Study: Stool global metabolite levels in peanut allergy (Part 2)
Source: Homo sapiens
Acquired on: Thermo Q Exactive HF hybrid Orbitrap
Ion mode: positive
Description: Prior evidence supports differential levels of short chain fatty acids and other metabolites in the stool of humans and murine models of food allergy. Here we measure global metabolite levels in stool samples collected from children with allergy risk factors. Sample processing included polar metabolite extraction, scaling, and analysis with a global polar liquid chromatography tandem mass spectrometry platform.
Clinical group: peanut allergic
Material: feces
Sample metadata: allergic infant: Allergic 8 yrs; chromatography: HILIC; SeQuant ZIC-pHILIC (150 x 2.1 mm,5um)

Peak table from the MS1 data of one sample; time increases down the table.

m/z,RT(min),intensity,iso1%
115.0870,19.36,4.0e5,3
219.1708,19.36,3.9e5,10
136.0970,19.36,2.3e5,-
337.1801,19.36,2.1e5,7
170.0984,19.36,1.9e5,-
358.2012,19.38,6.1e5,12
214.0913,19.38,2.0e5,-
359.1653,19.40,1.4e5,11
147.0808,19.42,6.5e5,-
204.1349,19.48,1.6e5,-
146.1493,19.50,1.4e5,-
146.0856,19.54,1.7e5,-
231.0693,19.54,1.5e5,-
99.0922,19.56,8.0e5,-
147.1454,19.56,2.4e5,-
214.0916,19.56,1.4e5,-
93.0705,19.63,2.1e5,-
146.1495,19.63,1.8e5,-
231.0701,19.63,1.4e5,-
111.0809,19.67,2.1e5,-
213.0987,19.69,1.9e5,-
100.0763,19.74,3.0e5,-
146.0866,19.74,1.4e5,-
213.0988,19.80,1.6e5,-
103.1235,19.97,3.7e5,-
101.1160,20.06,1.5e5,-
213.0986,20.11,1.8e5,-
169.0973,20.17,2.1e5,-
99.0923,20.28,1.9e5,-
184.1243,20.30,3.7e5,-
176.1163,20.34,3.9e5,7
197.1011,20.38,1.9e5,-
175.0780,20.41,1.7e5,7
169.0974,20.49,2.2e5,6
130.0978,20.51,1.5e5,-
74.0608,20.68,1.6e5,-
214.1300,20.70,7.2e5,3
130.0978,20.74,1.8e5,5
200.1145,20.74,1.4e5,-
213.0987,20.87,1.8e5,-
